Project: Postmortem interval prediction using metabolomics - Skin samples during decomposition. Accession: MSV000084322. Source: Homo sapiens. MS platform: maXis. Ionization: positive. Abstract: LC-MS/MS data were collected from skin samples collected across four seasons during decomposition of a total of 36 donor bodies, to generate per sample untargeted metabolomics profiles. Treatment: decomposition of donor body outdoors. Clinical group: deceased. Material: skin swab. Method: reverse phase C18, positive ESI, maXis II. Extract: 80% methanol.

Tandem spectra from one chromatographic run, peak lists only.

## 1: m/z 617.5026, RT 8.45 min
96.011 16
125.067 16
128.115 16
185.145 18
200.140 19
217.146 27
264.244 24
285.210 16
285.251 19
317.207 18
319.224 32
335.217 54
336.217 34
353.269 20
377.295 21
414.380 20
427.367 22
492.409 18
501.383 17
505.376 26
505.412 26
519.447 29
534.422 17
597.478 20
599.483 30
600.454 18
614.461 17
615.456 100

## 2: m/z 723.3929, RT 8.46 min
129.067 5
135.078 4
143.116 4
151.112 4
173.132 4
199.150 4
234.151 4
249.124 5
253.186 4
269.198 5
295.229 5
425.056 4
466.286 5
479.254 4
481.123 9
521.266 5
555.175 7
555.215 9
581.330 4
611.268 10
667.329 10
668.333 8
719.560 6
721.303 5
721.376 4
721.431 12
721.537 7
723.398 100

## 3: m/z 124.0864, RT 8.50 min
123.091 8
124.024 16
124.071 46
124.086 100

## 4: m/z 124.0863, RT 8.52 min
115.952 10
124.089 100

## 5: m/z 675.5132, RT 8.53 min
113.061 3
149.061 4
163.114 3
171.159 3
297.141 3
303.237 3
305.231 4
314.980 4
317.205 3
317.219 3
321.243 3
328.177 4
337.112 3
337.214 3
365.134 5
373.193 3
378.231 3
391.229 3
535.368 3
557.335 3
657.476 4
671.495 3
672.429 4
672.470 7
672.534 4
673.316 8
673.497 58
675.513 100

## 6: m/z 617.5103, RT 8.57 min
95.046 17
121.100 19
123.058 16
183.134 26
186.891 15
189.115 15
203.120 15
203.182 26
217.078 16
235.104 31
235.132 29
243.202 23
263.281 17
274.218 16
319.224 39
321.277 21
323.283 19
335.221 100
336.213 30
359.216 19
427.359 15
596.474 19
599.475 21
600.505 18
614.452 28
615.338 23
615.453 83
615.532 31

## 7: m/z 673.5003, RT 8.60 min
118.093 3
133.101 3
179.073 3
232.210 4
237.156 3
277.203 3
279.147 3
279.225 4
283.272 3
284.185 3
292.161 3
319.233 4
320.235 3
321.233 3
321.260 3
323.264 3
337.236 3
352.188 3
375.246 8
393.233 5
395.375 3
654.408 3
670.472 3
670.509 6
671.267 3
671.351 3
671.490 40
673.503 100

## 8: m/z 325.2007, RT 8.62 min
256.263 17
275.694 7
281.149 7
283.267 8
307.203 8
308.168 8
323.319 6
323.341 4
325.200 100

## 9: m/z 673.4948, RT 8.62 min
157.026 4
197.116 5
279.227 6
280.248 3
289.193 4
299.214 4
303.230 9
316.195 4
319.163 4
319.225 5
323.282 3
335.215 5
335.297 3
337.229 3
339.284 6
372.340 3
393.165 4
393.206 4
393.268 13
415.198 4
504.379 3
532.359 4
561.362 4
653.466 3
670.482 6
670.527 5
671.487 49
673.498 100

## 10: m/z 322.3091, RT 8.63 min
163.054 13
179.076 17
193.065 12
217.148 18
268.118 14
285.158 22
319.221 20
322.310 100

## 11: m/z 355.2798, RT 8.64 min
170.151 18
179.137 15
181.200 18
229.127 19
237.145 14
277.200 14
310.301 11
321.182 4
353.243 13
353.276 20
353.347 25
355.278 100

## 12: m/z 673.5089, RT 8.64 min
120.087 5
166.084 5
187.136 8
216.167 5
247.163 5
277.218 7
303.231 15
304.241 6
319.220 12
335.228 5
335.266 6
337.260 9
339.272 6
375.217 6
375.254 8
391.207 5
392.262 5
393.236 7
570.990 5
618.544 7
639.447 11
655.498 8
658.542 5
670.430 5
670.493 10
670.873 5
671.487 100
671.565 5

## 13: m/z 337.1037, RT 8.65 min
97.108 2
129.100 1
131.064 2
156.142 2
163.152 2
165.166 3
197.127 3
247.128 2
251.820 3
254.236 2
263.224 2
275.223 2
278.699 3
310.937 1
321.303 1
332.781 1
333.805 1
335.125 1
335.177 2
335.226 3
335.275 2
337.100 100

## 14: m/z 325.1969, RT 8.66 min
97.098 9
121.109 3
139.117 14
165.115 11
185.152 8
221.121 7
223.160 10
237.153 8
251.062 5
256.227 14
264.238 8
267.137 10
303.270 10
305.254 5
323.258 8
325.196 100

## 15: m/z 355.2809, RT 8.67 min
126.082 16
233.144 7
243.100 9
279.206 10
280.262 7
284.297 15
347.883 7
353.259 7
353.361 11
355.285 100

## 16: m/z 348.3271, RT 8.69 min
123.855 6
160.956 8
166.121 15
177.124 8
180.136 9
222.188 13
265.214 8
348.324 100

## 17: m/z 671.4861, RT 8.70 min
123.107 9
138.018 9
151.116 8
158.117 10
190.114 11
211.144 9
230.122 11
261.197 8
266.220 11
292.192 8
323.266 8
329.245 8
332.258 9
335.212 26
337.272 10
341.147 9
369.209 9
371.209 8
387.228 8
550.438 8
617.513 15
618.499 9
629.397 10
633.528 9
638.480 9
669.473 15
669.526 11
671.485 100

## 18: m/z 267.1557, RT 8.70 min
100.079 72
109.063 61
207.061 61
215.180 35
221.160 54
240.132 94
242.206 85
250.244 100

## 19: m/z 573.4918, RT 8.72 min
102.083 21
151.115 24
159.115 25
167.141 21
171.118 21
173.115 23
209.120 22
215.178 25
232.172 23
235.204 21
245.198 29
247.242 22
248.230 27
277.211 27
279.229 24
279.261 23
289.249 22
295.221 100
319.270 24
324.176 26
337.122 22
355.342 25
389.315 24
391.325 21
461.402 23
538.427 23
553.333 25
571.420 72

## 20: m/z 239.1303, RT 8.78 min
105.031 22
114.095 9
117.093 24
163.078 100
164.082 60
180.139 27
195.109 21

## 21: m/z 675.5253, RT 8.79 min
139.111 8
257.147 6
284.138 6
293.189 5
296.271 5
312.091 5
314.168 6
337.104 9
340.283 5
347.236 5
358.271 9
365.137 6
376.310 8
391.250 5
393.231 7
394.346 8
399.242 5
425.378 5
617.471 7
655.501 7
660.495 7
671.481 7
671.520 5
672.443 7
672.522 10
673.357 5
673.505 81
675.524 100

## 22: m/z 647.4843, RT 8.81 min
123.038 8
161.099 10
227.115 8
251.235 11
252.207 8
277.218 14
293.186 10
293.214 11
335.189 10
337.115 31
337.270 11
339.293 10
349.240 8
353.223 8
353.268 15
367.244 8
392.240 17
526.139 8
537.375 11
629.465 8
629.497 12
630.505 12
633.477 8
633.512 13
644.429 9
645.383 17
645.467 41
647.494 100

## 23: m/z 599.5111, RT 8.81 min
95.067 55
107.083 100
139.101 49
173.126 46
181.123 48
188.152 48
217.207 68
237.126 41
243.123 47
250.220 43
261.214 42
275.290 47
278.212 42
280.238 54
281.251 70
297.254 75
319.236 54
321.246 66
322.302 51
342.200 52
395.370 52
413.337 43
425.388 52
449.272 55
497.430 51
506.431 43
581.430 55
597.446 87

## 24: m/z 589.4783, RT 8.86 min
107.076 16
151.116 14
159.116 13
185.166 13
195.174 15
215.169 21
234.155 21
275.181 13
280.235 13
285.211 14
293.207 18
295.228 14
295.264 45
308.217 15
310.263 14
311.234 13
333.226 16
335.225 16
335.254 26
336.240 22
363.266 15
473.366 14
491.355 13
519.408 16
571.465 20
587.482 14
587.510 17
589.480 100

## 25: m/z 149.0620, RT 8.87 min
103.055 17
105.026 5
149.059 100

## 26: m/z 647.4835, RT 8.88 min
121.098 4
173.113 5
179.107 5
227.185 4
249.217 4
259.158 4
283.273 6
293.167 4
293.194 6
314.278 4
335.216 9
337.097 14
339.277 4
351.245 5
353.254 4
355.266 7
361.199 3
369.243 4
391.255 5
459.405 4
469.529 5
557.415 4
629.507 5
645.399 4
645.430 4
645.484 5
645.548 5
647.483 100

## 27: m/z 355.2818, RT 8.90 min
117.093 19
173.126 21
175.155 13
222.049 22
246.057 12
264.258 24
266.234 24
277.180 28
309.235 17
335.264 15
339.317 16
352.349 14
353.270 29
353.346 18
355.277 100

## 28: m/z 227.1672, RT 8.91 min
110.069 67
127.109 80
128.099 25
181.090 68
209.118 100
209.154 32
209.179 75
219.785 37

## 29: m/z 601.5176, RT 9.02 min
95.088 6
179.151 5
193.152 5
197.157 5
199.104 5
202.160 4
225.184 5
233.227 5
243.197 5
250.225 4
251.199 5
259.153 6
261.111 5
261.230 6
277.229 8
285.238 5
297.247 8
299.911 5
317.212 10
321.195 6
321.250 7
340.299 5
347.304 6
412.369 4
503.393 7
587.455 5
599.465 6
601.515 100

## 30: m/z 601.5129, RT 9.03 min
175.146 4
193.062 4
229.196 4
245.227 4
275.210 4
276.232 3
285.246 7
289.120 4
289.245 3
313.267 5
317.191 5
322.244 4
335.269 4
365.149 6
395.365 3
413.392 4
476.369 4
477.384 4
489.375 5
504.457 4
540.432 3
598.372 4
598.438 3
598.498 4
599.371 4
599.418 5
599.476 13
601.520 100

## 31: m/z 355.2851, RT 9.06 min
171.083 82
263.238 62
265.214 88
353.240 67
353.266 80
353.367 100

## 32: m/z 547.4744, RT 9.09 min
93.068 8
105.055 9
123.120 23
154.159 11
177.121 8
211.211 8
217.180 8
219.163 13
251.221 9
285.233 29
286.255 9
288.157 10
291.195 7
295.219 8
299.218 7
319.274 15
321.281 8
323.163 7
337.101 14
338.114 7
367.299 7
382.322 11
461.374 7
488.426 12
533.428 11
545.405 15
545.457 18
547.471 100

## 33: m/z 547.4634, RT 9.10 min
97.101 50
109.104 68
115.078 39
135.114 45
165.129 42
175.150 49
177.128 51
191.179 37
211.175 52
213.152 42
219.206 51
233.175 37
248.164 36
263.230 42
266.214 41
268.219 38
278.216 37
285.175 38
285.246 100
294.206 32
294.240 52
313.258 39
314.263 40
320.183 40
325.312 40
337.110 81
529.439 49
545.438 72

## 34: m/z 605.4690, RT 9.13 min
99.079 23
109.100 23
117.099 22
145.105 22
179.149 21
259.197 30
261.106 35
277.210 27
278.212 22
279.231 21
289.163 21
291.164 27
293.211 43
293.290 21
313.278 22
314.262 22
323.295 38
324.235 21
351.236 24
365.136 54
369.288 28
377.271 25
480.304 25
589.484 27
602.508 48
603.345 30
603.443 100
603.529 27

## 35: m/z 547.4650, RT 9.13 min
95.089 22
115.039 21
149.136 18
180.990 27
189.110 21
229.145 21
237.092 16
237.151 22
238.190 19
239.232 23
241.194 16
263.239 20
267.214 28
277.227 21
311.115 17
311.251 26
319.201 22
322.276 19
323.265 16
323.308 22
337.094 29
377.199 19
426.966 25
465.459 16
489.421 18
545.343 22
545.398 30
547.466 100

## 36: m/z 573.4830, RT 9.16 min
91.054 7
97.100 8
108.086 6
111.087 5
115.046 4
141.128 5
191.135 5
194.148 5
199.164 5
235.166 4
242.048 4
263.238 5
271.207 5
275.211 5
279.229 8
291.191 4
297.276 5
337.104 10
339.241 5
356.354 5
365.119 6
517.422 7
517.467 11
518.457 6
571.404 4
571.447 5
571.473 5
573.490 100

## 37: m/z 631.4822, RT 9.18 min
124.069 4
167.104 4
199.136 4
235.141 4
237.168 3
277.201 5
277.221 11
289.176 4
293.180 3
313.278 4
325.195 3
335.255 8
337.248 4
337.273 5
339.112 4
339.284 4
347.210 5
349.246 6
351.244 6
375.208 4
377.264 3
409.297 5
615.222 5
615.431 6
615.504 5
628.495 3
629.460 17
631.486 100

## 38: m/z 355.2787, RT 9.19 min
99.045 48
143.082 52
149.100 59
263.241 39
279.236 36
353.255 39
353.357 100

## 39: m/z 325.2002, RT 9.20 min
223.128 4
247.166 14
256.262 12
265.944 12
281.104 8
285.097 12
323.285 8
325.197 100

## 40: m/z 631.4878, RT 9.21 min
111.082 7
127.119 7
167.143 7
169.124 7
173.115 7
173.156 6
175.135 12
192.185 7
227.128 8
227.186 6
277.213 11
291.186 6
317.173 7
337.267 15
340.295 11
351.250 8
352.263 8
353.171 6
367.206 6
373.260 6
438.311 6
615.437 6
615.497 26
616.470 6
629.319 7
629.386 12
629.466 49
631.488 100

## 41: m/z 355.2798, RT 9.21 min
97.096 29
100.077 35
203.176 26
239.154 43
284.297 43
310.301 41
337.244 29
351.854 26
353.104 31
353.213 9
353.347 29
355.277 100

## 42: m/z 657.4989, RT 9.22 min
92.077 31
163.153 22
166.136 22
168.024 26
183.891 22
223.163 27
253.256 28
262.237 32
279.195 29
288.068 29
297.282 33
317.217 23
321.235 39
337.279 36
338.081 24
342.336 22
353.251 36
375.269 38
379.291 24
401.187 24
483.374 25
550.392 22
617.512 43
637.525 27
640.428 23
655.420 47
655.490 100
655.534 39

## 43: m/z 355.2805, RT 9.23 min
222.059 25
228.223 22
240.068 11
295.225 19
297.319 7
338.263 17
352.305 14
352.331 25
353.078 8
355.277 100

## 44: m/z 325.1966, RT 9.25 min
193.091 74
277.217 98
279.887 100
323.165 25
323.235 91

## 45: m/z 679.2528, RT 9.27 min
117.094 5
164.085 5
205.111 4
215.138 4
249.155 5
259.124 4
335.256 4
337.000 4
337.105 39
338.097 5
338.120 7
339.282 5
343.059 4
346.003 4
365.054 6
365.130 100
366.047 4
366.143 22
367.112 4
398.220 4
531.448 4
608.413 4
660.311 4
675.509 6
675.540 6
676.522 9
677.502 21
677.542 22

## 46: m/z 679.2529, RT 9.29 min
133.063 3
173.128 4
280.201 3
293.148 3
296.228 3
316.790 3
321.221 3
335.273 3
337.034 5
337.105 38
338.103 6
338.128 5
339.141 3
365.135 100
366.138 26
367.142 5
369.230 4
395.296 3
493.319 3
615.517 3
649.334 3
660.576 3
675.519 7
676.427 4
676.461 5
676.518 9
677.344 3
677.536 7

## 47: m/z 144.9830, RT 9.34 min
98.951 10
121.966 58
121.986 15
123.948 14
123.976 11
144.981 100

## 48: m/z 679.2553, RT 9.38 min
93.077 3
101.071 3
147.090 3
163.146 3
226.149 3
227.194 4
249.090 3
280.163 3
337.106 28
338.019 3
338.106 8
339.130 5
365.135 100
365.329 3
366.137 29
383.160 3
394.226 3
397.274 3
479.038 3
573.425 3
658.504 4
675.444 3
675.516 9
676.378 4
676.439 5
676.525 21
677.459 4
677.540 10

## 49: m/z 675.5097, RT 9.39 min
125.067 8
126.066 8
150.135 11
193.157 7
212.202 6
225.059 10
225.080 8
254.184 7
289.061 7
293.125 7
321.147 7
337.065 16
337.103 25
339.303 13
361.239 9
365.139 82
365.226 9
406.204 7
504.392 8
533.373 11
559.345 11
559.394 14
563.465 8
656.531 8
657.507 16
672.542 18
673.502 18
675.514 100

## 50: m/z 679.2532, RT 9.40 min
181.093 4
196.135 5
198.055 8
211.060 8
266.210 4
327.324 4
337.107 42
338.067 4
338.128 6
346.286 4
365.027 6
365.137 100
366.135 24
379.222 4
392.279 4
493.376 4
500.157 5
509.347 4
535.403 4
615.475 5
661.541 5
663.415 6
675.496 9
675.530 4
676.398 8
676.518 15
677.455 4
677.515 13

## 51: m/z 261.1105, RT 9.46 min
175.103 3
201.114 3
261.109 100
